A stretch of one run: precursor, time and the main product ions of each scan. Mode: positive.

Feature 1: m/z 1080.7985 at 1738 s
1080.793;0.34, 664.455;0.08, 663.452;0.20, 608.381;0.02, 607.379;0.05, 552.322;0.02, 551.328;0.04, 495.262;0.02, 424.314;0.12, 423.307;1.00, 421.297;0.07, 420.287;0.02, 419.299;0.05, 418.353;0.02, 417.255;0.08, 402.324;0.04, 401.325;0.10, 365.310;0.03

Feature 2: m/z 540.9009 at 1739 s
539.301;0.18, 538.739;0.20, 538.573;1.00, 538.355;0.23, 523.430;0.42, 523.202;0.17, 488.327;0.19, 487.336;0.19, 482.968;0.18, 462.366;0.22, 371.245;0.17, 355.207;0.15, 331.273;0.82, 327.213;0.15, 300.374;0.19, 300.252;0.22, 274.236;0.27, 273.240;0.74

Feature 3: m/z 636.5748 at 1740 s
634.619;0.02, 634.413;0.05, 633.401;0.02, 620.552;0.05, 619.542;0.07, 433.142;0.02, 394.350;0.02, 383.331;0.03, 382.340;0.09, 381.337;0.31, 380.328;1.00, 370.378;0.02, 369.367;0.06, 312.330;0.03, 311.324;0.08, 101.052;0.02, 98.098;0.02, 95.074;0.02

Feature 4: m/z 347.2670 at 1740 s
347.268;0.23, 345.208;0.13, 330.278;0.06, 315.168;0.06, 302.240;0.07, 293.313;0.05, 284.258;0.08, 283.250;0.09, 272.015;0.05, 271.231;0.05, 124.054;0.08, 123.043;0.24, 107.015;0.06, 105.035;1.00, 98.980;0.07, 97.097;0.06, 95.079;0.05, 95.018;0.07

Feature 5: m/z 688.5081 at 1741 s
686.439;1.00, 685.433;0.65, 672.548;0.01, 670.440;0.02, 668.449;0.01, 631.361;0.01, 551.531;0.02, 523.379;0.02, 499.406;0.01, 465.339;0.01, 430.300;0.02, 427.352;0.01, 412.273;0.02, 407.295;0.03, 322.750;0.01, 117.087;0.01, 115.066;0.01, 105.073;0.01

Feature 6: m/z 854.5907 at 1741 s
666.461;0.05, 665.453;0.46, 664.450;1.00, 663.447;0.65, 609.390;0.09, 608.390;0.08, 577.066;0.04, 553.329;0.09, 552.323;0.19, 551.335;0.13, 497.269;0.10, 496.271;0.50, 495.261;0.57, 440.191;0.13, 439.197;0.19, 392.270;0.05, 383.129;0.09, 105.062;0.07

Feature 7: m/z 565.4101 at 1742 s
563.470;0.19, 562.560;0.24, 547.309;0.20, 459.287;0.18, 442.277;0.15, 397.242;0.28, 376.323;0.18, 355.260;1.00, 353.218;0.97, 330.300;0.17, 329.299;0.44, 310.199;0.18, 309.188;0.26, 298.348;0.26, 285.280;0.56, 283.165;0.26, 281.300;0.20, 133.089;0.51

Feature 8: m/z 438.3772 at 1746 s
436.292;0.02, 423.365;0.05, 422.350;0.23, 421.861;0.02, 421.742;0.02, 421.350;1.00, 421.009;0.02, 378.336;0.02, 377.327;0.11, 316.279;0.03, 315.282;0.08, 271.278;0.05, 269.133;0.02, 239.142;0.02, 177.122;0.02, 133.081;0.08, 125.126;0.02, 102.056;0.02

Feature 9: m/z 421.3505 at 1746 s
419.316;0.61, 403.298;0.48, 389.307;0.49, 382.259;0.43, 367.293;0.57, 366.295;0.64, 361.109;0.44, 305.257;0.45, 304.147;0.44, 296.238;0.81, 278.207;0.83, 242.969;0.47, 200.798;0.42, 126.027;0.62, 112.078;0.42, 105.065;0.80, 99.019;0.57, 98.002;1.00

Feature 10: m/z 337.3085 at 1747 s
335.248;1.00, 321.292;0.28, 319.130;0.25, 317.343;0.21, 303.278;0.14, 302.673;0.15, 291.097;0.16, 282.247;0.18, 276.235;0.32, 243.739;0.22, 133.120;0.06, 115.042;0.36, 113.882;0.11, 113.043;0.08, 107.074;0.32, 95.079;0.36, 91.044;0.22, 90.996;0.14

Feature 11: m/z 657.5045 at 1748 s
657.502;0.86, 655.571;0.21, 642.480;0.20, 641.472;0.40, 640.486;0.47, 639.499;1.00, 638.318;0.13, 637.325;0.32, 629.499;0.24, 621.466;0.14, 512.422;0.20, 511.467;0.20, 459.284;0.80, 311.301;0.13, 311.174;0.11, 303.212;0.12, 275.145;0.16, 273.149;0.62

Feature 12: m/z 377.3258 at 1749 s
375.367;0.40, 375.264;0.41, 363.338;0.11, 361.327;0.19, 361.220;0.16, 359.289;0.22, 330.278;0.13, 315.309;0.15, 314.324;0.15, 307.264;0.17, 300.240;0.17, 299.220;1.00, 298.219;0.14, 295.068;0.22, 293.985;0.17, 259.293;0.14, 251.953;0.15, 120.071;0.16

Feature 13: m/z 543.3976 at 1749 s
509.447;0.28, 503.300;0.37, 459.275;0.38, 441.284;0.29, 415.264;0.32, 397.236;0.43, 353.208;0.44, 347.313;0.25, 332.292;0.25, 330.296;0.29, 329.305;0.57, 327.206;0.38, 309.189;0.68, 290.281;0.24, 285.272;1.00, 273.244;0.65, 267.184;0.25, 133.083;0.44

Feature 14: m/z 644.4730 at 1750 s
642.498;1.00, 641.583;0.61, 627.461;0.38, 625.488;0.28, 609.381;0.44, 607.504;0.32, 465.343;0.32, 429.234;0.31, 427.370;0.28, 423.314;0.28, 408.292;0.37, 407.291;0.45, 391.283;0.29, 369.355;0.37, 349.257;0.45, 292.229;0.34, 117.086;0.33, 107.081;0.34

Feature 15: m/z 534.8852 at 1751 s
533.373;0.71, 518.378;0.29, 516.418;0.32, 444.398;0.23, 383.291;0.29, 367.301;0.43, 355.232;0.22, 349.252;0.22, 346.230;0.25, 336.166;0.27, 298.333;0.24, 295.200;0.23, 291.100;0.26, 283.158;0.32, 282.284;0.22, 281.239;0.23, 101.059;1.00, 95.079;0.22

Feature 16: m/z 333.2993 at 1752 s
331.174;0.65, 315.187;0.28, 314.268;0.42, 301.163;1.00, 298.095;0.22, 289.189;0.48, 268.256;0.12, 260.155;0.38, 255.255;0.62, 154.049;0.82, 151.101;0.73, 144.115;0.57, 119.079;0.53, 117.086;0.62, 111.119;0.60, 95.082;0.57

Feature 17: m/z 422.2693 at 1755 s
422.269;1.00, 420.313;0.01, 420.175;0.01, 403.330;0.01, 387.317;0.01, 367.305;0.01, 365.201;0.01, 296.117;0.01, 279.245;0.01, 261.225;0.01, 127.112;0.05, 127.032;0.01, 126.033;0.11, 125.089;0.01, 99.020;0.07, 98.002;0.03, 97.010;0.01, 93.052;0.01

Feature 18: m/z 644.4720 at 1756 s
644.465;0.71, 642.500;1.00, 641.533;0.37, 581.417;0.21, 523.394;0.35, 465.334;0.84, 459.288;0.48, 455.332;0.26, 423.300;0.21, 407.298;0.84, 399.260;0.21, 350.277;0.26, 349.258;0.39, 307.203;0.25, 292.215;0.41, 291.207;0.66, 117.095;0.40, 109.095;0.26

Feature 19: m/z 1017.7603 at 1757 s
664.455;0.05, 663.445;0.05, 608.390;0.02, 607.391;0.03, 552.329;0.03, 551.325;0.03, 496.260;0.02, 495.267;0.05, 439.197;0.01, 357.297;0.04, 356.291;0.23, 355.287;1.00, 354.334;0.44, 353.395;0.01, 337.302;0.02, 319.303;0.02, 309.320;0.02, 109.097;0.01

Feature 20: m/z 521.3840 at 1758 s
519.337;0.33, 503.317;1.00, 485.390;0.26, 459.274;0.35, 441.278;0.25, 397.250;0.42, 371.226;0.28, 353.222;0.49, 330.322;0.32, 329.309;0.44, 311.199;0.26, 309.194;0.62, 286.269;0.41, 285.280;0.83, 283.179;0.26, 133.077;0.33, 107.079;0.26, 95.044;0.22

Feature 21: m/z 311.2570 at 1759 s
309.148;0.19, 305.011;0.14, 295.285;0.24, 293.185;0.14, 280.225;0.17, 279.234;1.00, 264.202;0.16, 261.216;0.28, 170.087;0.15, 111.122;0.25, 109.148;0.11, 108.996;0.14, 95.076;0.23

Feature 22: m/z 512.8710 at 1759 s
510.516;0.33, 510.347;0.16, 497.341;0.26, 479.303;0.17, 461.369;0.17, 448.356;0.23, 441.329;0.21, 382.111;0.16, 377.303;0.19, 376.313;0.31, 349.286;0.16, 327.198;1.00, 326.310;0.17, 319.261;0.16, 306.269;0.15, 297.164;0.17, 133.086;0.20, 121.100;0.15

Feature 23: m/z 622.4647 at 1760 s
620.627;0.20, 620.468;0.32, 619.383;0.33, 592.558;0.20, 579.424;0.18, 524.378;0.19, 523.396;0.28, 483.334;0.21, 465.345;0.26, 425.302;0.20, 407.292;1.00, 379.267;0.18, 353.270;0.36, 349.261;0.54, 311.228;0.30, 291.215;0.66, 283.241;0.18, 99.082;0.17

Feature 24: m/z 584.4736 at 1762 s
582.543;0.33, 582.404;0.22, 568.371;0.16, 567.437;0.45, 523.374;0.11, 449.360;0.19, 447.393;0.13, 386.237;0.15, 385.235;1.00, 371.224;0.18, 367.245;0.18, 313.269;0.14, 304.266;0.13, 302.272;0.12, 301.275;0.28, 299.256;0.21, 117.095;0.14, 109.091;0.11

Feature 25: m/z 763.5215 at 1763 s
763.529;0.05, 761.586;0.09, 760.573;0.10, 664.476;0.03, 663.444;0.05, 578.520;0.02, 577.503;0.08, 575.516;0.07, 548.312;0.02, 547.332;0.02, 439.204;0.03, 369.380;0.03, 312.329;0.02, 283.266;0.05, 103.078;0.04, 102.125;0.11, 102.061;0.19, 101.067;1.00

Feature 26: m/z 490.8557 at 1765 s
489.330;1.00, 488.437;0.29, 475.322;0.52, 473.321;0.25, 471.302;0.35, 457.325;0.35, 455.338;0.38, 439.287;0.23, 418.374;0.23, 368.206;0.25, 363.174;0.54, 354.275;0.32, 353.255;0.74, 299.248;0.43, 162.068;0.22, 123.101;0.27, 122.120;0.24, 105.071;0.44

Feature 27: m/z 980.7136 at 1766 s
980.703;1.00, 965.628;0.07, 964.662;0.08, 963.695;0.09, 685.421;0.21, 679.257;0.08, 663.469;0.07, 623.131;0.09, 494.249;0.07, 491.289;0.07, 473.079;0.07, 341.302;0.09, 321.238;0.22, 320.150;0.09, 319.243;0.11, 309.200;0.08, 133.080;0.15, 111.041;0.08

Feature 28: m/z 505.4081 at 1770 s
503.351;0.21, 502.400;0.24, 488.339;0.13, 487.378;0.12, 469.307;0.11, 467.321;0.14, 387.310;0.09, 370.302;0.25, 369.295;0.61, 367.257;0.16, 344.214;0.43, 343.213;1.00, 342.195;0.10, 337.303;0.10, 309.207;0.09, 301.146;0.10, 119.043;0.11, 105.060;0.16

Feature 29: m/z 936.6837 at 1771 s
922.702;0.36, 921.659;0.49, 920.667;1.00, 876.524;0.38, 777.464;0.60, 687.465;0.33, 626.424;0.35, 568.508;0.37, 532.388;0.43, 495.304;0.36, 469.345;0.37, 420.301;0.33, 400.380;0.35, 337.221;0.38, 330.195;0.35, 315.204;0.34, 277.135;0.97, 268.094;0.33

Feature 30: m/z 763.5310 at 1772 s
761.836;0.03, 761.564;0.11, 760.842;0.02, 760.576;0.08, 664.459;0.02, 663.440;0.04, 577.529;0.03, 548.335;0.03, 547.332;0.07, 495.265;0.03, 439.198;0.03, 423.299;0.02, 369.374;0.01, 313.243;0.02, 102.120;0.09, 102.063;0.15, 101.067;1.00, 100.086;0.02

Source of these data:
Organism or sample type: Niallia circulans
MS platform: micrOTOF-Q II
Preparation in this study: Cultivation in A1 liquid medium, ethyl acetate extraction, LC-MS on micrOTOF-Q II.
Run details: material: culture extract; extract: ethyl acetate; medium: A1 liquid medium
Study: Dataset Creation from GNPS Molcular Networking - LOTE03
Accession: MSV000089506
